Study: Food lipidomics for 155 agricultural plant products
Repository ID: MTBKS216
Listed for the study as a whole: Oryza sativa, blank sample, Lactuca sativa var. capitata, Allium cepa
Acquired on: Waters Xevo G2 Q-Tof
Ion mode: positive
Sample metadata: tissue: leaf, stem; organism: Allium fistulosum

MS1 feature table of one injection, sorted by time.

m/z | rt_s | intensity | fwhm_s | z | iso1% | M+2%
170.133 | 114 | 3.7e2 | 2 | - | - | -
1350.098 | 114 | 3.9e2 | 1 | - | - | -
262.224 | 115 | 3.4e2 | 3 | - | - | -
335.261 | 115 | 8.0e2 | 3 | - | - | -
354.277 | 115 | 6.5e2 | 2 | - | - | -
618.453 | 115 | 3.9e2 | 2 | - | - | -
375.240 | 115 | 7.5e2 | 2 | - | - | -
243.209 | 115 | 4.4e2 | 1 | - | - | -
149.021 | 115 | 4.2e2 | 2 | - | - | -
1013.296 | 115 | 3.4e2 | 2 | - | - | -
614.490 | 116 | 3.4e2 | 2 | - | - | -
319.288 | 116 | 2.6e2 | 3 | - | - | -
583.415 | 116 | 3.0e2 | 2 | - | - | -
147.932 | 116 | 1.1e3 | 5 | - | - | -
391.230 | 116 | 3.4e2 | 4 | - | - | -
570.461 | 116 | 3.3e2 | 2 | 1 | 32 | -
243.207 | 117 | 8.1e2 | 1 | - | - | -
684.276 | 117 | 4.3e2 | 1 | - | - | -
394.292 | 117 | 3.4e2 | 2 | - | - | -
187.131 | 117 | 3.4e2 | 2 | - | - | -
267.003 | 117 | 2.9e2 | 1 | - | - | -
459.171 | 117 | 2.8e2 | 1 | - | - | -
601.418 | 117 | 8.4e2 | 5 | - | - | -
1013.066 | 117 | 3.3e2 | 1 | - | - | -
394.277 | 117 | 4.3e2 | 3 | - | - | -
171.150 | 118 | 5.0e2 | 3 | - | - | -
646.461 | 118 | 3.2e2 | 3 | - | - | -
376.250 | 118 | 3.0e2 | 3 | - | - | -
370.296 | 118 | 9.5e2 | 3 | - | - | -
520.343 | 118 | 4.0e2 | 3 | - | - | -
289.279 | 118 | 2.9e2 | 1 | - | - | -
146.983 | 118 | 2.7e2 | 2 | - | - | -
261.221 | 118 | 1.4e3 | 5 | - | - | -
139.042 | 118 | 2.9e2 | 2 | - | - | -
376.264 | 119 | 7.0e2 | 2 | - | - | -
118.092 | 119 | 6.2e2 | 2 | - | - | -
354.275 | 119 | 6.7e2 | 3 | - | - | -
336.264 | 119 | 3.0e2 | 2 | - | - | -
181.127 | 119 | 2.8e2 | 2 | - | - | -
319.282 | 119 | 4.9e2 | 1 | - | - | -
617.440 | 119 | 3.7e2 | 2 | - | - | -
149.932 | 119 | 9.2e2 | 20 | - | - | -
634.398 | 119 | 3.9e2 | 3 | - | - | -
616.445 | 119 | 2.9e2 | 1 | - | - | -
526.438 | 119 | 2.6e2 | 3 | - | - | -
190.960 | 120 | 6.5e2 | 5 | - | - | -
601.408 | 120 | 6.1e2 | 3 | - | - | -
188.961 | 120 | 8.4e2 | 5 | - | - | -
599.415 | 120 | 5.5e2 | 2 | - | - | -
149.026 | 120 | 3.9e2 | 5 | - | - | -
523.352 | 120 | 3.7e2 | 2 | - | - | -
308.297 | 120 | 3.4e2 | 3 | - | - | -
241.203 | 120 | 3.3e2 | 3 | - | - | -
171.158 | 120 | 2.7e2 | 2 | - | - | -
522.356 | 121 | 1.5e3 | 3 | 1 | 29 | -
190.955 | 121 | 7.6e2 | 1 | - | - | -
686.449 | 121 | 5.1e2 | 7 | - | - | -
144.982 | 121 | 6.0e2 | 1 | - | - | -
581.406 | 121 | 3.2e2 | 6 | - | - | -
712.484 | 121 | 5.5e2 | 1 | - | - | -
326.302 | 121 | 7.8e2 | 4 | - | - | -
583.414 | 121 | 6.1e2 | 3 | - | - | -
646.479 | 121 | 2.7e2 | 2 | - | - | -
496.334 | 122 | 7.9e2 | 3 | - | - | -
674.424 | 122 | 6.5e2 | 2 | - | - | -
617.420 | 122 | 5.1e2 | 3 | - | - | -
599.414 | 122 | 4.3e2 | 1 | - | - | -
144.983 | 122 | 7.5e2 | 3 | - | - | -
646.448 | 122 | 6.3e2 | 2 | - | - | -
687.446 | 122 | 3.0e2 | 4 | - | - | -
584.413 | 122 | 2.6e2 | 2 | - | - | -
522.348 | 123 | 1.3e3 | 2 | - | - | -
647.462 | 123 | 3.1e2 | 3 | - | - | -
629.471 | 123 | 2.8e2 | 2 | - | - | -
447.426 | 123 | 6.8e2 | 2 | - | - | -
585.423 | 123 | 4.0e2 | 2 | - | - | -
600.400 | 123 | 3.0e2 | 1 | - | - | -
446.420 | 123 | 1.3e3 | 3 | - | - | -
583.421 | 123 | 4.2e2 | 3 | - | - | -
318.302 | 123 | 3.1e2 | 3 | - | - | -
149.022 | 124 | 4.1e2 | 6 | - | - | -
336.330 | 124 | 6.5e2 | 4 | - | - | -
259.208 | 124 | 5.7e2 | 4 | - | - | -
118.088 | 124 | 5.2e2 | 5 | - | - | -
325.290 | 124 | 4.7e2 | 3 | - | - | -
520.350 | 124 | 2.9e2 | 2 | - | - | -
522.363 | 124 | 8.8e2 | 2 | - | - | -
285.221 | 125 | 5.9e2 | 4 | - | - | -
170.129 | 125 | 5.7e2 | 12 | - | - | -
674.432 | 125 | 3.4e2 | 8 | - | - | -
344.322 | 125 | 2.6e2 | 2 | - | - | -
646.454 | 125 | 6.2e2 | 5 | - | - | -
581.385 | 125 | 4.3e2 | 11 | - | - | -
585.434 | 125 | 4.1e2 | 6 | - | - | -
319.298 | 125 | 2.7e2 | 2 | - | - | -
188.959 | 126 | 7.8e2 | 44 | - | - | -
190.960 | 126 | 7.1e2 | 4 | - | - | -
179.073 | 126 | 5.2e2 | 4 | - | - | -
602.403 | 126 | 3.6e2 | 4 | - | - | -
300.290 | 127 | 5.7e2 | 5 | - | - | -
584.424 | 127 | 3.2e2 | 4 | - | - | -
312.360 | 128 | 5.1e2 | 5 | - | - | -
512.338 | 129 | 8.7e2 | 3 | - | - | -
184.074 | 130 | 6.9e2 | 7 | - | - | -
548.368 | 130 | 5.5e2 | 5 | - | - | -
190.954 | 130 | 4.5e2 | 7 | - | - | -
691.248 | 130 | 4.2e2 | 4 | - | - | -
656.282 | 130 | 3.3e2 | 5 | - | - | -
567.284 | 130 | 3.1e2 | 5 | - | - | -
624.430 | 131 | 6.5e2 | 5 | - | - | -
639.418 | 131 | 4.8e2 | 7 | - | - | -
149.025 | 132 | 6.0e2 | 12 | - | - | -
338.278 | 132 | 1.2e3 | 7 | - | - | -
256.261 | 132 | 2.9e2 | 6 | - | - | -
190.963 | 133 | 1.0e3 | 5 | - | - | -
264.243 | 133 | 6.4e2 | 4 | - | - | -
144.982 | 133 | 5.0e2 | 9 | - | - | -
394.238 | 133 | 3.2e2 | 4 | - | - | -
418.385 | 134 | 4.6e2 | 2 | - | - | -
617.420 | 134 | 1.4e3 | 7 | - | - | -
461.195 | 134 | 4.4e2 | 3 | - | - | -
584.418 | 134 | 3.9e2 | 10 | - | - | -
393.240 | 135 | 6.0e2 | 4 | - | - | -
675.465 | 135 | 4.6e2 | 6 | - | - | -
372.312 | 136 | 1.4e3 | 5 | 1 | 40 | -
185.119 | 136 | 9.3e2 | 4 | - | - | -
332.281 | 136 | 5.9e2 | 3 | - | - | -
584.406 | 136 | 3.0e2 | 6 | - | - | -
1143.666 | 137 | 1.3e3 | 5 | - | - | -
814.515 | 137 | 7.2e2 | 5 | - | - | -
346.294 | 137 | 4.7e2 | 4 | - | - | -
662.436 | 137 | 3.3e2 | 5 | - | - | -
207.159 | 137 | 2.8e2 | 2 | - | - | -
170.134 | 138 | 5.0e2 | 3 | - | - | -
616.412 | 138 | 5.4e2 | 9 | - | - | -
619.447 | 138 | 4.4e2 | 4 | - | - | -
139.041 | 138 | 3.7e2 | 6 | - | - | -
617.429 | 139 | 1.0e3 | 4 | - | - | -
199.169 | 139 | 3.2e2 | 2 | - | - | -
146.983 | 139 | 3.1e2 | 8 | - | - | -
190.959 | 139 | 9.0e2 | 17 | - | - | -
772.474 | 139 | 8.6e2 | 4 | 1 | 77 | -
375.351 | 140 | 3.3e2 | 2 | - | - | -
690.515 | 140 | 2.6e2 | 4 | - | - | -
678.430 | 140 | 4.2e2 | 2 | - | - | -
318.302 | 140 | 2.8e2 | 1 | - | - | -
704.487 | 140 | 2.8e2 | 6 | - | - | -
595.288 | 140 | 3.2e2 | 2 | - | - | -
256.263 | 141 | 1.5e3 | 3 | - | - | -
372.355 | 141 | 3.9e2 | 2 | - | - | -
688.496 | 141 | 3.2e2 | 1 | - | - | -
372.338 | 141 | 5.3e2 | 1 | - | - | -
647.451 | 142 | 9.3e2 | 2 | - | - | -
678.453 | 142 | 4.8e2 | 1 | - | - | -
149.933 | 142 | 7.8e2 | 9 | - | - | -
385.130 | 142 | 3.0e2 | 3 | - | - | -
827.531 | 142 | 2.7e2 | 2 | - | - | -
118.086 | 142 | 3.3e2 | 10 | - | - | -
129.106 | 142 | 3.0e2 | 2 | - | - | -
580.397 | 142 | 8.8e2 | 5 | - | - | -
826.512 | 142 | 6.4e2 | 2 | - | - | -
581.399 | 142 | 5.4e2 | 5 | - | - | -
619.432 | 143 | 1.2e3 | 3 | - | - | -
629.457 | 143 | 7.8e2 | 7 | - | - | -
617.417 | 143 | 7.7e2 | 9 | - | - | -
219.178 | 143 | 4.4e2 | 4 | - | - | -
660.430 | 144 | 9.2e2 | 3 | - | - | -
604.425 | 144 | 2.7e2 | 3 | - | - | -
181.129 | 145 | 5.8e2 | 4 | - | - | -
171.147 | 145 | 6.1e2 | 5 | - | - | -
585.440 | 145 | 5.1e2 | 4 | - | - | -
623.400 | 145 | 4.4e2 | 3 | - | - | -
600.295 | 145 | 3.2e2 | 3 | - | - | -
129.102 | 146 | 2.8e2 | 2 | - | - | -
318.293 | 146 | 4.6e2 | 4 | - | - | -
354.334 | 146 | 4.6e2 | 4 | - | - | -
680.472 | 146 | 4.3e2 | 3 | - | - | -
391.275 | 146 | 4.3e2 | 4 | - | - | -
282.277 | 149 | 8.2e2 | 5 | - | - | -
171.155 | 149 | 4.7e2 | 4 | - | - | -
285.224 | 149 | 4.4e2 | 8 | - | - | -
749.479 | 149 | 7.9e2 | 3 | - | - | -
371.109 | 149 | 3.9e2 | 8 | - | - | -
605.440 | 149 | 2.9e2 | 7 | - | - | -
566.371 | 150 | 1.4e3 | 6 | - | - | -
790.523 | 150 | 5.1e2 | 9 | 1 | 63 | -
696.472 | 150 | 4.2e2 | 5 | - | - | -
581.401 | 151 | 6.2e2 | 8 | - | - | -
654.431 | 151 | 5.3e2 | 4 | - | - | -
618.430 | 152 | 8.2e2 | 6 | - | - | -
170.131 | 152 | 4.8e2 | 10 | - | - | -
167.111 | 152 | 4.1e2 | 6 | - | - | -
171.150 | 152 | 3.5e2 | 8 | - | - | -
271.273 | 153 | 4.9e2 | 9 | - | - | -
623.411 | 153 | 4.5e2 | 6 | - | - | -
678.466 | 154 | 1.5e3 | 7 | 1 | 49 | -
617.417 | 154 | 1.1e3 | 5 | - | - | -
757.467 | 154 | 4.8e2 | 5 | - | - | -
548.397 | 154 | 3.1e2 | 5 | - | - | -
271.268 | 154 | 3.0e2 | 11 | - | - | -
830.549 | 155 | 6.5e2 | 4 | - | - | -
567.428 | 155 | 5.7e2 | 5 | 1 | 34 | -
619.432 | 155 | 5.5e2 | 5 | - | - | -
742.424 | 156 | 5.3e2 | 3 | - | - | -
637.444 | 156 | 4.2e2 | 5 | - | - | -
830.525 | 156 | 3.7e2 | 6 | - | - | -
586.431 | 156 | 3.6e2 | 5 | - | - | -
824.566 | 156 | 3.1e2 | 8 | - | - | -
144.984 | 156 | 2.9e2 | 21 | - | - | -
170.125 | 157 | 4.0e2 | 3 | - | - | -
789.497 | 157 | 3.6e2 | 3 | - | - | -
149.024 | 157 | 3.4e2 | 8 | - | - | -
616.411 | 158 | 1.1e3 | 3 | - | - | -
118.088 | 158 | 4.6e2 | 10 | - | - | -
568.433 | 158 | 4.1e2 | 4 | - | - | -
607.293 | 158 | 4.3e2 | 4 | - | - | -
147.927 | 159 | 3.6e2 | 5 | - | - | -
271.273 | 160 | 5.7e2 | 5 | - | - | -
391.274 | 160 | 3.1e2 | 6 | - | - | -
733.463 | 162 | 1.1e3 | 5 | - | - | -
1071.563 | 162 | 7.2e2 | 4 | 3 | 207 | -
1072.552 | 162 | 7.1e2 | 4 | - | - | -
565.381 | 162 | 6.2e2 | 6 | - | - | -
986.608 | 162 | 5.1e2 | 6 | - | - | -
629.428 | 162 | 3.9e2 | 4 | - | - | -
509.360 | 162 | 3.5e2 | 6 | - | - | -
190.960 | 164 | 6.5e2 | 14 | - | - | -
1077.569 | 164 | 6.1e2 | 5 | - | - | -
586.435 | 164 | 4.1e2 | 7 | - | - | -
129.106 | 164 | 3.8e2 | 6 | - | - | -
155.106 | 164 | 3.1e2 | 4 | - | - | -
328.321 | 166 | 9.3e2 | 9 | 1 | 23 | -
1146.677 | 166 | 5.3e2 | 3 | - | - | -
279.163 | 166 | 4.5e2 | 4 | - | - | -
1146.019 | 166 | 4.0e2 | 6 | - | - | -
800.493 | 167 | 5.1e2 | 4 | 1 | 70 | -
784.470 | 167 | 3.1e2 | 5 | - | - | -
199.177 | 167 | 2.8e2 | 6 | - | - | -
454.315 | 168 | 3.1e2 | 6 | - | - | -
147.933 | 169 | 1.1e3 | 19 | - | - | -
565.398 | 169 | 2.6e2 | 7 | - | - | -
1071.902 | 170 | 9.6e2 | 3 | - | - | -
244.192 | 170 | 8.0e2 | 4 | - | - | -
520.360 | 170 | 7.0e2 | 6 | - | - | -
241.205 | 170 | 4.2e2 | 4 | - | - | -
287.220 | 170 | 2.8e2 | 2 | - | - | -
714.504 | 170 | 2.8e2 | 3 | - | - | -
1072.223 | 170 | 9.5e2 | 3 | 1 | 17 | -
193.151 | 170 | 6.8e2 | 5 | - | - | -
393.285 | 170 | 4.5e2 | 3 | - | - | -
325.215 | 170 | 2.8e2 | 5 | - | - | -
1071.887 | 171 | 1.3e3 | 6 | - | - | -
211.170 | 171 | 5.2e2 | 3 | - | - | -
613.496 | 171 | 4.6e2 | 6 | - | - | -
227.170 | 171 | 2.7e2 | 3 | - | - | -
1072.575 | 171 | 5.7e2 | 5 | - | - | -
568.415 | 171 | 5.4e2 | 3 | - | - | -
567.416 | 172 | 7.2e2 | 9 | - | - | -
221.157 | 172 | 6.0e2 | 4 | - | - | -
567.437 | 172 | 4.2e2 | 4 | - | - | -
601.316 | 172 | 2.7e2 | 3 | - | - | -
491.352 | 173 | 9.2e2 | 4 | 1 | 27 | -
971.604 | 173 | 3.7e2 | 6 | - | - | -
604.430 | 173 | 8.1e2 | 10 | - | - | -
1072.240 | 173 | 7.1e2 | 2 | - | - | -
170.130 | 173 | 5.9e2 | 12 | - | - | -
970.596 | 173 | 3.7e2 | 9 | - | - | -
181.125 | 174 | 6.9e2 | 6 | - | - | -
730.459 | 174 | 3.8e2 | 4 | - | - | -
600.324 | 174 | 3.2e2 | 4 | - | - | -
796.532 | 174 | 3.0e2 | 4 | - | - | -
818.546 | 174 | 4.6e2 | 3 | 1 | 50 | -
630.464 | 174 | 4.4e2 | 3 | - | - | -
618.413 | 174 | 3.0e2 | 6 | - | - | -
566.386 | 175 | 7.2e2 | 8 | - | - | -
812.543 | 175 | 6.1e2 | 10 | - | - | -
171.147 | 175 | 5.0e2 | 12 | - | - | -
856.561 | 175 | 4.5e2 | 4 | - | - | -
310.311 | 175 | 1.0e3 | 4 | - | - | -
815.520 | 175 | 3.4e2 | 5 | - | - | -
612.457 | 176 | 5.6e2 | 3 | - | - | -
773.511 | 177 | 1.3e3 | 4 | - | - | -
790.529 | 177 | 6.9e2 | 4 | - | - | -
775.526 | 177 | 3.3e2 | 4 | - | - | -
808.554 | 177 | 1.2e3 | 5 | 1 | 48 | -
381.301 | 177 | 1.2e3 | 3 | - | - | -
789.512 | 177 | 8.5e2 | 5 | - | - | -
777.498 | 177 | 7.2e2 | 3 | - | - | -
812.509 | 177 | 4.8e2 | 5 | - | - | -
379.273 | 177 | 3.5e2 | 3 | - | - | -
170.134 | 178 | 7.0e2 | 3 | - | - | -
710.464 | 178 | 4.2e2 | 7 | - | - | -
627.458 | 178 | 3.9e2 | 7 | - | - | -
777.523 | 179 | 4.3e2 | 4 | - | - | -
566.371 | 179 | 4.5e2 | 5 | - | - | -
604.442 | 180 | 3.8e2 | 7 | - | - | -
554.441 | 181 | 5.4e2 | 4 | - | - | -
789.532 | 181 | 4.3e2 | 5 | - | - | -
413.803 | 181 | 3.5e2 | 9 | - | - | -
221.158 | 181 | 3.2e2 | 5 | - | - | -
118.084 | 181 | 2.6e2 | 7 | - | - | -
188.959 | 182 | 7.6e2 | 17 | - | - | -
788.542 | 182 | 3.9e2 | 5 | - | - | -
604.410 | 182 | 2.7e2 | 7 | - | - | -
429.231 | 183 | 6.6e2 | 7 | - | - | -
617.406 | 184 | 6.1e2 | 7 | - | - | -
147.927 | 184 | 3.6e2 | 8 | - | - | -
191.069 | 185 | 7.1e2 | 7 | - | - | -
616.406 | 185 | 6.2e2 | 6 | - | - | -
168.043 | 185 | 3.5e2 | 7 | - | - | -
429.242 | 185 | 3.4e2 | 9 | - | - | -
600.286 | 185 | 2.7e2 | 5 | - | - | -
190.957 | 186 | 7.5e2 | 7 | - | - | -
436.346 | 186 | 3.7e2 | 7 | - | - | -
113.133 | 186 | 2.7e2 | 6 | - | - | -
150.026 | 187 | 1.1e3 | 7 | - | - | -
449.338 | 187 | 1.0e3 | 9 | - | - | -
251.127 | 187 | 5.9e2 | 6 | - | - | -
568.418 | 187 | 5.3e2 | 16 | - | - | -
436.337 | 187 | 4.3e2 | 7 | - | - | -
371.359 | 187 | 3.0e2 | 5 | - | - | -
582.405 | 189 | 3.1e2 | 11 | - | - | -
775.528 | 189 | 3.7e2 | 5 | - | - | -
147.070 | 189 | 3.2e2 | 3 | - | - | -
790.513 | 190 | 3.3e2 | 5 | - | - | -
814.564 | 190 | 4.9e2 | 3 | - | - | -
450.360 | 190 | 2.8e2 | 5 | - | - | -
861.480 | 191 | 1.2e3 | 6 | 1 | 66 | -
796.556 | 191 | 1.2e3 | 5 | - | - | -
850.593 | 191 | 7.2e2 | 6 | - | - | -
603.451 | 191 | 3.8e2 | 5 | - | - | -
800.561 | 191 | 3.7e2 | 6 | - | - | -
791.511 | 191 | 3.2e2 | 4 | - | - | -
612.470 | 191 | 3.2e2 | 5 | - | - | -
798.554 | 191 | 1.1e3 | 4 | - | - | -
947.393 | 191 | 9.7e2 | 2 | - | - | -
756.522 | 191 | 5.6e2 | 2 | - | - | -
849.586 | 191 | 5.2e2 | 5 | - | - | -
799.574 | 191 | 5.0e2 | 4 | - | - | -
754.514 | 191 | 4.7e2 | 3 | 1 | 59 | -
782.529 | 191 | 4.5e2 | 5 | - | - | -
850.617 | 191 | 4.4e2 | 5 | - | - | -
807.541 | 191 | 3.2e2 | 4 | - | - | -
573.479 | 191 | 2.7e2 | 3 | - | - | -
774.520 | 192 | 4.3e2 | 6 | - | - | -
816.542 | 192 | 4.3e2 | 5 | - | - | -
872.530 | 192 | 3.8e2 | 4 | - | - | -
650.486 | 192 | 3.0e2 | 4 | - | - | -
680.507 | 192 | 1.1e3 | 3 | - | - | -
430.801 | 192 | 5.5e2 | 4 | - | - | -
797.551 | 192 | 5.1e2 | 9 | - | - | -
788.513 | 192 | 4.3e2 | 4 | - | - | -
338.760 | 192 | 2.9e2 | 3 | - | - | -
753.492 | 192 | 2.6e2 | 5 | - | - | -
806.520 | 193 | 8.4e2 | 6 | - | - | -
827.594 | 193 | 5.9e2 | 6 | - | - | -
422.808 | 193 | 3.3e2 | 6 | - | - | -
732.556 | 193 | 2.8e2 | 4 | - | - | -
818.528 | 195 | 5.4e2 | 5 | - | - | -
372.313 | 195 | 4.5e2 | 2 | - | - | -
474.344 | 195 | 3.3e2 | 2 | - | - | -
877.465 | 195 | 2.7e2 | 4 | - | - | -
384.371 | 195 | 1.5e3 | 4 | - | - | -
429.375 | 195 | 7.4e2 | 2 | - | - | -
688.492 | 195 | 5.7e2 | 22 | - | - | -
732.475 | 195 | 5.2e2 | 3 | 1 | 66 | -
1147.842 | 195 | 8.5e2 | 2 | 1 | 50 | -
782.492 | 195 | 5.6e2 | 3 | - | - | -
207.158 | 195 | 5.0e2 | 1 | - | - | -
774.562 | 195 | 4.9e2 | 3 | - | - | -
791.556 | 195 | 3.2e2 | 5 | - | - | -
385.369 | 195 | 3.0e2 | 2 | - | - | -
170.129 | 196 | 7.2e2 | 6 | - | - | -
449.334 | 196 | 5.0e2 | 2 | - | - | -
715.455 | 196 | 4.4e2 | 2 | - | - | -
790.549 | 196 | 3.8e2 | 11 | - | - | -
171.149 | 196 | 3.6e2 | 4 | - | - | -
129.101 | 196 | 3.2e2 | 3 | - | - | -
848.577 | 196 | 2.8e2 | 7 | - | - | -
712.470 | 196 | 3.9e2 | 2 | - | - | -
582.466 | 196 | 3.7e2 | 2 | - | - | -
819.557 | 196 | 3.8e2 | 6 | - | - | -
393.280 | 196 | 3.5e2 | 5 | - | - | -
241.207 | 196 | 3.2e2 | 3 | - | - | -
832.523 | 196 | 1.2e3 | 5 | - | - | -
714.509 | 196 | 3.6e2 | 2 | - | - | -
588.444 | 196 | 2.8e2 | 2 | - | - | -
422.797 | 197 | 4.6e2 | 3 | - | - | -
774.550 | 197 | 6.4e2 | 3 | 1 | 49 | -
118.087 | 197 | 4.2e2 | 6 | - | - | -
817.535 | 197 | 3.1e2 | 5 | - | - | -
740.510 | 197 | 2.6e2 | 2 | - | - | -
188.958 | 197 | 7.2e2 | 6 | - | - | -
371.315 | 197 | 5.6e2 | 8 | - | - | -
773.569 | 197 | 4.5e2 | 2 | - | - | -
190.959 | 197 | 7.4e2 | 21 | - | - | -
219.174 | 197 | 2.6e2 | 3 | - | - | -
389.135 | 198 | 1.4e3 | 3 | - | - | -
772.544 | 198 | 1.1e3 | 8 | - | - | -
147.928 | 198 | 1.0e3 | 2 | - | - | -
